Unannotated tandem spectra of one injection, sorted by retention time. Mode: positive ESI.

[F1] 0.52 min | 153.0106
97.008[1.000]
78.997[0.582]
141.017[0.498]
123.008[0.431]
140.981[0.369]
118.018[0.304]
79.021[0.265]
108.989[0.257]
104.996[0.206]
110.019[0.193]
101.016[0.125]
122.972[0.120]
127.002[0.119]
150.965[0.084]
139.002[0.082]
90.974[0.072]
109.011[0.071]
142.996[0.065]
90.993[0.061]
137.919[0.055]
97.053[0.055]
101.124[0.054]

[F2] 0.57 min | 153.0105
97.008[1.000]
78.996[0.394]
141.015[0.392]
123.008[0.324]
101.015[0.221]
108.989[0.182]
79.019[0.178]
141.986[0.162]
120.989[0.135]
140.979[0.130]
109.011[0.108]
142.997[0.103]
72.936[0.097]
122.970[0.085]
90.979[0.072]
104.995[0.064]
138.999[0.063]
125.001[0.061]
138.960[0.061]
118.017[0.058]
150.968[0.043]
76.965[0.042]

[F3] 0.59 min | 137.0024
95.009[1.000]
95.998[0.730]
104.014[0.495]
86.991[0.430]
116.007[0.284]
77.986[0.253]
86.003[0.156]
94.993[0.151]
108.008[0.105]
80.012[0.090]
78.989[0.081]
102.955[0.056]
96.994[0.048]
134.012[0.042]
89.982[0.040]
96.018[0.039]
98.006[0.039]
88.991[0.037]
113.872[0.035]
98.996[0.033]
125.011[0.033]
118.002[0.032]

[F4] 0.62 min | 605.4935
170.958[1.000]
545.488[0.867]
152.948[0.557]
155.936[0.266]
575.492[0.186]
545.985[0.156]
188.970[0.153]
137.924[0.111]
168.964[0.111]
173.944[0.101]
565.953[0.079]
544.489[0.079]
175.989[0.069]
536.475[0.068]
150.951[0.065]
171.960[0.065]
153.947[0.052]
546.484[0.051]
527.465[0.048]
536.987[0.044]
172.957[0.040]
453.956[0.037]

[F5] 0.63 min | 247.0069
159.008[1.000]
187.003[0.676]
143.013[0.399]
186.928[0.354]
168.991[0.254]
171.906[0.246]
143.982[0.241]
140.996[0.216]
168.919[0.199]
109.979[0.145]
125.004[0.134]
153.895[0.127]
90.901[0.093]
99.002[0.048]
204.938[0.047]
189.914[0.043]
108.913[0.038]
104.867[0.034]
126.922[0.031]
97.005[0.029]
135.928[0.027]
188.005[0.027]

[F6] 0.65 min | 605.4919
170.958[1.000]
545.487[0.766]
152.946[0.411]
575.489[0.178]
155.935[0.177]
173.944[0.143]
545.988[0.139]
247.937[0.118]
137.924[0.118]
489.485[0.093]
168.962[0.087]
188.971[0.084]
95.010[0.078]
546.483[0.078]
536.491[0.073]
536.984[0.061]
565.956[0.061]
527.480[0.057]
150.953[0.051]
166.027[0.049]
250.911[0.048]
171.959[0.044]

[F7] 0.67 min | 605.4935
170.958[1.000]
545.486[0.834]
152.948[0.412]
545.985[0.292]
546.490[0.273]
188.969[0.220]
575.491[0.185]
155.934[0.171]
247.935[0.163]
566.487[0.138]
150.949[0.102]
321.929[0.091]
576.493[0.084]
566.941[0.068]
565.962[0.066]
575.995[0.064]
348.985[0.063]
173.944[0.062]
527.991[0.057]
544.470[0.053]
566.988[0.051]
79.021[0.050]

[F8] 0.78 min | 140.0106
97.007[1.000]
99.004[0.520]
78.996[0.363]
125.978[0.244]
124.965[0.174]
125.004[0.146]
124.988[0.141]
119.015[0.130]
110.985[0.124]
84.892[0.122]
88.994[0.121]
109.961[0.104]
125.063[0.104]
118.993[0.087]
134.960[0.083]
117.010[0.083]
111.004[0.081]
106.951[0.076]
122.969[0.074]
79.022[0.073]
109.978[0.073]
123.956[0.069]

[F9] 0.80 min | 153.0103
97.007[1.000]
140.981[0.624]
78.996[0.474]
141.014[0.410]
101.012[0.347]
104.995[0.326]
132.014[0.260]
139.001[0.258]
110.017[0.186]
108.988[0.171]
141.986[0.155]
123.004[0.139]
122.968[0.136]
105.940[0.098]
88.991[0.097]
132.926[0.090]
109.012[0.086]
143.023[0.085]
90.942[0.081]
118.017[0.080]
115.983[0.077]
91.054[0.068]

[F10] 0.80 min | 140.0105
97.008[1.000]
99.003[0.597]
78.994[0.560]
125.970[0.425]
79.021[0.227]
96.929[0.198]
106.958[0.194]
124.966[0.167]
106.989[0.158]
90.987[0.131]
118.992[0.125]
80.990[0.118]
101.012[0.118]
131.997[0.111]
120.993[0.106]
111.996[0.096]
92.978[0.085]
110.011[0.082]
127.952[0.080]

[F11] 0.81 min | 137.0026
95.010[1.000]
86.992[0.806]
95.998[0.756]
104.015[0.622]
77.986[0.292]
116.005[0.208]
86.002[0.189]
97.001[0.172]
87.994[0.072]
70.976[0.066]
91.987[0.055]
79.020[0.054]
90.880[0.043]
87.928[0.042]
123.977[0.041]
95.903[0.040]
106.999[0.040]
80.010[0.038]
76.995[0.037]
100.897[0.025]
110.975[0.025]

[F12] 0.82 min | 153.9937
97.008[1.000]
79.020[0.192]
142.974[0.150]
140.981[0.146]
90.946[0.126]
110.022[0.119]
122.969[0.113]
78.987[0.109]
111.015[0.087]
142.993[0.076]
108.991[0.073]
104.998[0.067]
110.987[0.064]
135.927[0.063]
123.006[0.063]
108.960[0.053]
140.005[0.053]
138.948[0.045]
150.951[0.042]
139.003[0.040]
141.990[0.032]

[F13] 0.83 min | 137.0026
95.009[1.000]
86.993[0.841]
95.999[0.799]
104.014[0.409]
77.987[0.189]
86.002[0.178]
125.013[0.138]
116.006[0.091]
76.998[0.083]
80.011[0.055]
97.005[0.052]
105.000[0.051]
93.077[0.049]
107.007[0.045]
87.929[0.043]
88.975[0.040]
122.988[0.039]
96.991[0.034]
95.123[0.033]
72.936[0.028]
102.952[0.027]
101.007[0.014]

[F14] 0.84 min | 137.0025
95.010[1.000]
95.998[0.716]
104.014[0.512]
86.992[0.414]
86.002[0.315]
116.005[0.153]
76.996[0.102]
97.005[0.102]
125.010[0.090]
77.988[0.089]
97.998[0.080]
118.946[0.071]
107.992[0.048]
124.122[0.038]
109.987[0.036]
94.985[0.034]
116.120[0.032]
77.910[0.030]
120.022[0.028]
120.991[0.022]
120.962[0.020]
110.930[0.018]

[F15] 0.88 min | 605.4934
170.959[1.000]
545.490[0.849]
152.949[0.685]
188.969[0.293]
545.985[0.224]
575.490[0.221]
247.936[0.199]
168.963[0.195]
489.486[0.158]
155.936[0.156]
137.925[0.116]
536.482[0.116]
171.956[0.099]
172.958[0.098]
546.483[0.097]
544.491[0.088]
545.434[0.080]
154.946[0.076]
566.481[0.074]
173.948[0.068]
170.993[0.064]
565.977[0.063]

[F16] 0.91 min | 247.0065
159.008[1.000]
187.003[0.512]
143.984[0.278]
143.014[0.277]
186.930[0.253]
168.991[0.190]
153.894[0.187]
168.919[0.144]
140.995[0.142]
171.906[0.133]
125.003[0.128]
90.904[0.083]
189.915[0.069]
126.926[0.063]
108.914[0.054]
118.899[0.050]
171.980[0.050]
204.937[0.045]
97.007[0.032]
125.975[0.031]
110.914[0.027]
160.007[0.024]

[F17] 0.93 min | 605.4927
545.491[1.000]
170.956[0.912]
152.947[0.678]
545.986[0.361]
155.933[0.207]
188.967[0.195]
575.484[0.176]
173.943[0.131]
536.483[0.120]
565.962[0.106]
489.482[0.096]
566.489[0.095]
546.486[0.088]
144.987[0.083]
536.994[0.078]
168.965[0.075]
566.966[0.075]
172.956[0.070]
321.928[0.066]
546.983[0.065]
567.285[0.058]
265.950[0.057]

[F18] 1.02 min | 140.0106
99.003[1.000]
124.967[0.712]
97.006[0.390]
78.996[0.304]
110.008[0.302]
117.014[0.282]
93.983[0.240]
80.062[0.216]
110.983[0.209]
80.991[0.208]
125.000[0.177]
101.985[0.163]
123.967[0.156]
94.082[0.140]
96.969[0.137]
105.015[0.136]
106.992[0.135]
88.989[0.117]
90.988[0.117]
79.020[0.114]
106.965[0.110]
108.968[0.108]

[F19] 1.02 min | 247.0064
159.007[1.000]
187.003[0.812]
143.013[0.584]
186.928[0.530]
168.992[0.476]
171.905[0.399]
153.895[0.319]
143.983[0.287]
125.001[0.260]
168.919[0.205]
140.994[0.151]
90.903[0.115]
189.917[0.105]
160.012[0.068]
142.003[0.064]
142.979[0.063]
125.974[0.056]
166.997[0.052]
161.995[0.046]
187.931[0.043]
97.007[0.042]
108.908[0.041]

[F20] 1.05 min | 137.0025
95.999[1.000]
95.008[0.941]
86.993[0.474]
77.986[0.384]
104.014[0.365]
86.001[0.251]
76.996[0.148]
116.007[0.102]
105.005[0.088]
116.995[0.088]
87.997[0.074]
103.985[0.063]
101.011[0.062]
96.999[0.056]
88.992[0.054]
120.961[0.053]
94.981[0.053]
125.013[0.052]
107.001[0.050]
108.995[0.049]
88.064[0.042]
118.004[0.041]

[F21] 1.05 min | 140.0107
97.008[1.000]
99.004[0.515]
78.996[0.293]
110.007[0.221]
106.956[0.120]
106.013[0.115]
108.974[0.101]
124.965[0.089]
109.003[0.084]
101.993[0.083]
120.022[0.083]
107.004[0.072]
119.956[0.067]
114.997[0.062]
78.954[0.060]
125.971[0.059]
125.002[0.051]
88.985[0.050]
95.018[0.046]
118.988[0.039]
98.981[0.024]

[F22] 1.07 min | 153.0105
97.008[1.000]
141.017[0.530]
140.979[0.420]
78.997[0.354]
101.014[0.234]
104.995[0.209]
123.006[0.184]
108.993[0.179]
110.020[0.125]
141.989[0.120]
118.017[0.115]
88.991[0.112]
132.014[0.101]
74.933[0.097]
143.003[0.069]
90.948[0.068]
92.010[0.063]
139.002[0.063]
111.023[0.060]
92.978[0.052]
107.980[0.047]
125.004[0.047]

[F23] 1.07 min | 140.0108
97.008[1.000]
99.003[0.720]
78.994[0.465]
125.975[0.318]
119.013[0.283]
80.989[0.229]
117.014[0.198]
87.949[0.181]
124.966[0.165]
125.005[0.164]
96.007[0.153]
76.964[0.127]
110.010[0.127]
124.930[0.125]
109.979[0.123]
131.996[0.122]
96.967[0.105]
120.022[0.100]
80.000[0.091]
88.993[0.091]
126.979[0.090]
79.975[0.087]

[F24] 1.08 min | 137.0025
95.008[1.000]
95.998[0.891]
104.015[0.593]
86.992[0.521]
86.004[0.287]
116.006[0.218]
77.986[0.168]
78.991[0.070]
97.112[0.063]
96.022[0.062]
109.986[0.056]
107.002[0.050]
86.052[0.048]
76.999[0.044]
75.978[0.042]
97.011[0.040]
78.006[0.040]
108.994[0.039]
102.951[0.030]

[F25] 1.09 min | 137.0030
95.010[1.000]
104.014[0.694]
95.999[0.608]
86.992[0.565]
86.002[0.232]
97.006[0.122]
76.998[0.107]
78.012[0.100]
87.998[0.094]
116.007[0.093]
77.987[0.079]
106.999[0.078]
69.982[0.049]
103.992[0.048]
93.898[0.042]
78.986[0.042]
105.004[0.042]
80.012[0.039]
77.973[0.038]
99.004[0.038]
86.970[0.038]
120.966[0.031]

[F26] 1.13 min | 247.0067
159.008[1.000]
186.928[0.684]
187.003[0.595]
125.001[0.445]
168.991[0.382]
143.984[0.378]
143.012[0.351]
171.905[0.322]
140.996[0.251]
168.919[0.159]
153.892[0.155]
171.978[0.133]
189.914[0.068]
125.971[0.058]
90.901[0.047]
157.007[0.045]
155.895[0.040]
177.018[0.040]
170.915[0.039]
168.944[0.039]
154.901[0.038]
177.825[0.037]

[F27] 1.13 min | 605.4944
170.958[1.000]
545.491[0.976]
152.946[0.837]
545.993[0.380]
188.967[0.314]
575.487[0.195]
566.974[0.170]
536.480[0.157]
565.960[0.148]
155.934[0.137]
546.514[0.126]
171.962[0.122]
172.955[0.122]
137.923[0.109]
247.940[0.103]
566.477[0.103]
168.964[0.100]
319.931[0.095]
150.951[0.088]
246.931[0.088]
123.994[0.084]
321.924[0.080]

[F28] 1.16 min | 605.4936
545.487[1.000]
170.959[0.739]
152.948[0.580]
188.968[0.321]
155.935[0.167]
545.985[0.162]
536.492[0.157]
575.487[0.134]
566.483[0.083]
150.956[0.074]
565.969[0.061]
546.484[0.057]
168.962[0.056]
575.994[0.053]
431.946[0.049]
175.986[0.048]
171.962[0.048]
123.993[0.048]
339.936[0.044]
544.503[0.044]
543.955[0.040]
177.984[0.040]

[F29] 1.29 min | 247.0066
159.007[1.000]
187.003[0.690]
168.992[0.621]
186.928[0.528]
143.013[0.412]
143.983[0.403]
171.905[0.345]
140.998[0.220]
153.894[0.200]
125.004[0.188]
90.903[0.184]
168.917[0.149]
189.916[0.128]
99.003[0.068]
78.996[0.052]
108.914[0.048]
126.928[0.043]
123.006[0.042]
125.986[0.039]
185.005[0.036]
125.966[0.033]
80.980[0.033]

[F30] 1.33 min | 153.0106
97.006[1.000]
101.014[0.567]
141.015[0.368]
108.989[0.326]
78.996[0.267]
141.987[0.264]
123.008[0.234]
140.982[0.198]
109.012[0.197]
90.980[0.170]
139.002[0.161]
104.995[0.146]
122.972[0.123]
72.934[0.119]
79.021[0.116]
115.008[0.106]
150.966[0.092]
97.978[0.073]
118.017[0.070]
110.021[0.063]
88.992[0.060]
110.002[0.060]

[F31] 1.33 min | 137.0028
86.992[1.000]
95.009[0.953]
95.999[0.603]
104.015[0.542]
77.987[0.342]
86.002[0.326]
116.006[0.261]
94.992[0.234]
79.018[0.156]
97.003[0.153]
71.926[0.103]
86.107[0.102]
74.011[0.093]
108.012[0.093]
100.980[0.086]
95.031[0.081]
77.973[0.076]
86.966[0.069]
72.989[0.063]
118.947[0.059]
98.985[0.056]
78.006[0.055]

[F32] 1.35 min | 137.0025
95.998[1.000]
86.992[0.692]
104.015[0.561]
95.009[0.553]
86.002[0.501]
77.985[0.310]
116.007[0.262]
87.990[0.254]
108.015[0.169]
97.003[0.130]
87.928[0.095]
99.002[0.077]
120.959[0.074]
77.968[0.072]
79.019[0.061]
100.991[0.055]
88.964[0.041]
92.957[0.040]
90.947[0.040]
91.985[0.036]

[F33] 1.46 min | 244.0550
184.050[1.000]
205.043[0.514]
157.015[0.384]
223.049[0.332]
175.030[0.304]
98.973[0.249]
193.037[0.232]
185.005[0.226]
219.019[0.201]
79.018[0.190]
237.030[0.187]
128.985[0.153]
143.000[0.143]
166.998[0.142]
139.005[0.136]
187.033[0.127]
116.987[0.120]
201.009[0.119]
165.045[0.115]
177.044[0.095]
85.027[0.091]
146.997[0.089]

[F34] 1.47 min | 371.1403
131.071[1.000]
79.020[0.565]
113.060[0.399]
145.051[0.329]
95.050[0.235]
85.027[0.218]
127.039[0.167]
97.029[0.136]
163.060[0.112]
132.077[0.065]
172.955[0.057]
293.121[0.057]
190.966[0.050]
146.057[0.029]
91.037[0.025]
85.064[0.023]
95.130[0.023]
250.964[0.023]
99.040[0.023]
127.012[0.023]
217.025[0.022]
114.062[0.022]

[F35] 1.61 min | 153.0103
97.006[1.000]
78.995[0.466]
141.014[0.390]
109.010[0.259]
101.012[0.251]
110.018[0.209]
108.989[0.188]
140.980[0.170]
141.988[0.144]
123.010[0.131]
104.994[0.129]
150.966[0.112]
132.016[0.110]
118.021[0.107]
138.997[0.075]
127.000[0.070]
106.975[0.066]
89.902[0.062]
114.001[0.061]
122.964[0.056]
143.079[0.055]
124.004[0.054]

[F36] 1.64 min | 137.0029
95.998[1.000]
95.009[0.982]
86.992[0.862]
104.014[0.632]
86.002[0.315]
96.998[0.249]
77.988[0.233]
116.004[0.187]
87.932[0.085]
120.962[0.083]
95.119[0.068]
74.013[0.067]
95.970[0.064]
107.000[0.060]
95.945[0.054]
87.999[0.053]
89.995[0.053]
100.937[0.053]
121.980[0.052]
91.931[0.052]
113.024[0.049]
78.991[0.049]

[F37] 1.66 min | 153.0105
97.007[1.000]
78.993[0.449]
141.016[0.428]
104.994[0.306]
101.014[0.289]
140.984[0.223]
123.006[0.214]
104.955[0.205]
109.010[0.203]
122.969[0.177]
110.019[0.164]
79.020[0.163]
88.992[0.149]
90.978[0.147]
126.999[0.126]
108.988[0.117]
118.016[0.106]
139.000[0.099]
96.957[0.089]
72.938[0.084]
106.974[0.079]
74.928[0.071]

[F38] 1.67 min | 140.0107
97.008[1.000]
124.966[0.782]
125.004[0.555]
99.002[0.503]
80.992[0.444]
122.968[0.336]
125.974[0.164]
92.977[0.159]
120.988[0.132]
107.071[0.131]
78.996[0.118]
120.027[0.116]
118.995[0.109]
108.997[0.108]
108.970[0.107]
101.994[0.105]
107.962[0.101]
109.951[0.097]
110.988[0.061]

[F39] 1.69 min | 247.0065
159.008[1.000]
187.003[0.840]
186.929[0.759]
143.013[0.579]
168.993[0.483]
143.984[0.462]
125.002[0.438]
171.905[0.389]
168.919[0.345]
140.998[0.318]
153.894[0.252]
90.904[0.118]
126.924[0.105]
171.976[0.099]
189.918[0.088]
173.904[0.085]
188.930[0.079]
125.973[0.074]
172.907[0.069]
169.918[0.067]
108.911[0.066]
204.939[0.055]

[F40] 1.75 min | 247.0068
159.006[1.000]
187.002[0.666]
171.906[0.656]
143.013[0.524]
186.928[0.515]
143.983[0.407]
140.997[0.321]
168.992[0.311]
168.916[0.253]
125.003[0.214]
189.919[0.134]
90.906[0.120]
155.892[0.097]
118.913[0.093]
153.874[0.087]
153.895[0.069]
159.125[0.060]
125.974[0.055]
159.068[0.042]
108.910[0.040]
153.933[0.037]
150.134[0.036]

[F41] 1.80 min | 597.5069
528.495[1.000]
528.997[0.383]
519.490[0.138]
545.942[0.123]
498.491[0.111]
451.498[0.109]
489.497[0.101]
565.965[0.094]
529.495[0.090]
507.496[0.088]
208.994[0.075]
136.975[0.069]
137.922[0.062]
170.955[0.059]
507.996[0.057]
388.476[0.055]
154.984[0.052]
545.490[0.051]
525.224[0.047]
377.961[0.046]
454.926[0.046]
498.878[0.046]

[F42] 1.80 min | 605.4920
170.958[1.000]
545.489[0.985]
152.948[0.526]
536.480[0.207]
155.935[0.176]
575.491[0.160]
545.999[0.140]
565.957[0.122]
188.967[0.093]
137.920[0.091]
245.936[0.085]
454.941[0.083]
153.949[0.075]
166.029[0.069]
576.494[0.066]
247.930[0.065]
529.503[0.064]
545.703[0.063]
168.964[0.062]
321.929[0.062]
250.913[0.058]
546.498[0.058]

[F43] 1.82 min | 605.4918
170.958[1.000]
545.489[0.873]
152.947[0.506]
155.935[0.254]
188.970[0.229]
545.982[0.168]
168.963[0.161]
536.472[0.130]
247.929[0.127]
575.491[0.123]
565.964[0.104]
546.490[0.102]
154.945[0.080]
256.968[0.078]
171.958[0.069]
342.922[0.057]
250.912[0.056]
339.930[0.056]
544.498[0.056]
566.482[0.055]
535.995[0.053]
341.933[0.052]

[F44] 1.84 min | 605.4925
170.959[1.000]
152.949[0.663]
545.491[0.631]
575.488[0.223]
188.972[0.175]
137.923[0.172]
545.986[0.155]
155.934[0.137]
168.964[0.111]
321.934[0.102]
566.490[0.087]
172.955[0.082]
173.947[0.080]
246.923[0.075]
543.967[0.075]
319.920[0.075]
546.486[0.073]
153.945[0.071]
265.945[0.066]
576.488[0.063]
555.518[0.061]
247.932[0.058]

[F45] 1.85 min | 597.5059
528.499[1.000]
519.492[0.442]
528.994[0.388]
507.491[0.233]
451.494[0.208]
173.000[0.162]
537.494[0.157]
442.484[0.156]
136.972[0.144]
170.958[0.127]
328.982[0.112]
395.485[0.109]
545.927[0.096]
172.967[0.094]
152.948[0.093]
546.025[0.075]
498.508[0.069]
524.358[0.063]
454.941[0.058]
177.988[0.056]
385.982[0.055]
301.080[0.055]

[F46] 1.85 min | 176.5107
95.009[1.000]
104.015[0.508]
116.006[0.351]
86.002[0.343]
125.011[0.165]
96.001[0.157]
86.993[0.117]
146.008[0.101]
76.997[0.055]
105.013[0.046]
107.001[0.040]
118.001[0.035]
137.005[0.032]
77.987[0.030]
108.995[0.027]
97.996[0.024]
116.999[0.024]
97.003[0.018]
87.998[0.014]
99.006[0.012]
138.975[0.011]
107.990[0.010]

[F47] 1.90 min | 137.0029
95.999[1.000]
104.014[0.924]
95.009[0.902]
86.992[0.677]
116.007[0.246]
86.003[0.151]
125.012[0.130]
77.985[0.127]
99.006[0.105]
97.007[0.102]
76.998[0.092]
87.998[0.074]
90.980[0.052]
107.989[0.047]
74.011[0.046]
94.922[0.046]
96.026[0.041]
107.002[0.040]
102.947[0.039]
78.012[0.036]
105.005[0.032]
90.946[0.023]

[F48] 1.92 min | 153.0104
97.008[1.000]
78.996[0.354]
140.981[0.341]
141.017[0.273]
110.022[0.172]
139.003[0.167]
132.014[0.162]
101.012[0.143]
141.989[0.133]
123.008[0.130]
79.020[0.108]
104.996[0.108]
109.012[0.078]
122.972[0.047]
118.015[0.044]
124.982[0.040]
108.974[0.032]
111.991[0.032]
75.916[0.031]
90.972[0.031]
108.990[0.028]
88.951[0.025]

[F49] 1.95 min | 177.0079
95.009[1.000]
86.003[0.449]
104.014[0.388]
96.006[0.323]
86.993[0.243]
116.006[0.222]
105.011[0.174]
125.011[0.172]
117.004[0.137]
108.994[0.125]
118.001[0.116]
97.003[0.112]
147.007[0.107]
87.995[0.068]
146.007[0.063]
126.010[0.048]
77.991[0.046]
106.011[0.038]
159.007[0.038]
110.987[0.028]
142.974[0.028]
76.999[0.025]

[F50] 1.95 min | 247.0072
159.007[1.000]
186.928[0.571]
143.012[0.543]
187.002[0.477]
143.984[0.404]
171.905[0.381]
153.895[0.240]
125.001[0.212]
168.993[0.212]
168.918[0.171]
90.902[0.162]
189.917[0.110]
140.996[0.099]
99.004[0.094]
125.974[0.062]
171.976[0.057]
108.917[0.044]
204.936[0.044]
173.904[0.039]
153.977[0.038]
115.019[0.035]
97.006[0.033]

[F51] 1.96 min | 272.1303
272.130[1.000]
157.013[0.835]
141.015[0.634]
194.994[0.461]
166.997[0.385]
254.122[0.312]
125.002[0.310]
196.075[0.237]
185.005[0.196]
123.006[0.156]
136.079[0.137]
161.050[0.132]
107.009[0.123]
103.053[0.118]
168.069[0.114]
139.000[0.111]
151.001[0.110]
207.083[0.105]
156.080[0.100]
116.913[0.098]
154.950[0.097]
136.180[0.095]

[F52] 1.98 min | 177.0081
95.009[1.000]
104.014[0.481]
96.006[0.270]
86.004[0.224]
86.998[0.160]
116.007[0.155]
117.002[0.107]
118.000[0.104]
87.999[0.103]
126.008[0.096]
105.012[0.092]
125.012[0.092]
147.006[0.065]
97.004[0.054]
77.988[0.050]
91.055[0.037]
146.007[0.033]
107.998[0.033]
107.000[0.032]
148.004[0.025]
118.998[0.025]
108.992[0.024]

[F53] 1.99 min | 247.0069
159.007[1.000]
186.929[0.705]
187.002[0.610]
143.012[0.554]
168.993[0.436]
171.904[0.381]
143.985[0.352]
168.919[0.297]
140.997[0.215]
153.896[0.208]
125.000[0.203]
189.915[0.197]
90.904[0.191]
125.974[0.119]
108.915[0.072]
155.892[0.058]
97.007[0.056]
204.937[0.049]
172.909[0.044]
153.969[0.041]
160.010[0.039]
98.995[0.038]

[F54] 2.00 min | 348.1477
225.055[1.000]
348.145[0.820]
316.118[0.724]
167.051[0.490]
195.044[0.455]
139.056[0.401]
74.059[0.356]
197.060[0.278]
317.122[0.219]
262.086[0.201]
298.109[0.192]
215.070[0.190]
227.069[0.164]
169.066[0.145]
228.065[0.138]
209.060[0.132]
330.133[0.132]
141.073[0.128]
239.070[0.127]
181.066[0.125]
243.064[0.106]
193.064[0.103]

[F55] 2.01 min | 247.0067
159.008[1.000]
186.929[0.696]
187.001[0.677]
143.012[0.634]
168.917[0.447]
168.993[0.378]
143.984[0.350]
171.904[0.320]
153.896[0.287]
90.903[0.220]
140.997[0.219]
125.002[0.201]
189.915[0.162]
204.937[0.087]
99.004[0.076]
108.917[0.062]
166.998[0.057]
126.925[0.056]
186.905[0.051]
79.020[0.048]
161.995[0.044]
118.906[0.042]

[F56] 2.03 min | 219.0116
159.009[1.000]
143.984[0.312]
158.954[0.137]
219.011[0.131]
140.996[0.114]
97.009[0.081]
78.996[0.062]
200.997[0.034]
80.996[0.033]
105.049[0.033]
158.867[0.032]
119.082[0.027]
93.992[0.026]
144.970[0.026]
91.053[0.025]
150.992[0.025]
177.095[0.024]
179.014[0.024]
135.119[0.024]
87.997[0.023]
140.037[0.023]
110.976[0.022]

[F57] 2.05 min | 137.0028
95.009[1.000]
95.998[0.994]
86.992[0.839]
104.016[0.431]
77.987[0.198]
86.004[0.192]
87.998[0.172]
116.005[0.163]
97.002[0.131]
99.008[0.106]
116.997[0.074]
78.976[0.070]
87.928[0.062]
87.110[0.050]
107.001[0.049]
125.010[0.047]
70.955[0.045]
101.997[0.044]
71.006[0.041]
100.937[0.041]
74.010[0.040]
73.978[0.037]

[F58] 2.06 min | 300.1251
181.064[1.000]
153.071[0.851]
300.127[0.840]
230.084[0.326]
159.047[0.248]
182.068[0.226]
155.088[0.209]
185.028[0.196]
117.060[0.192]
128.058[0.171]
169.067[0.165]
155.066[0.149]
168.097[0.147]
188.053[0.147]
84.957[0.143]
242.117[0.136]
95.007[0.131]
257.104[0.129]
161.005[0.127]
167.083[0.122]
256.131[0.120]
261.114[0.119]

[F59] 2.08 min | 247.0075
159.009[1.000]
187.002[0.829]
143.011[0.445]
168.992[0.428]
171.905[0.397]
186.927[0.353]
153.894[0.319]
143.983[0.313]
125.000[0.265]
168.918[0.223]
189.916[0.186]
140.998[0.171]
90.903[0.142]
108.914[0.086]
126.925[0.064]
185.008[0.059]
91.055[0.057]
167.002[0.048]
169.994[0.041]
140.957[0.037]
204.933[0.035]
125.972[0.032]

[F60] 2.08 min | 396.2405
98.097[1.000]
378.225[0.728]
332.222[0.727]
144.103[0.715]
396.240[0.651]
116.107[0.448]
128.070[0.244]
333.227[0.243]
379.230[0.177]
185.130[0.163]
145.099[0.157]
88.038[0.148]
119.088[0.141]
238.089[0.136]
143.094[0.124]
203.143[0.104]
117.073[0.097]
70.071[0.092]
217.111[0.084]
350.194[0.075]
109.067[0.072]
319.147[0.070]

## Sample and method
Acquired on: Maxis II HD Bruker q-TOF
Run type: standard
Title: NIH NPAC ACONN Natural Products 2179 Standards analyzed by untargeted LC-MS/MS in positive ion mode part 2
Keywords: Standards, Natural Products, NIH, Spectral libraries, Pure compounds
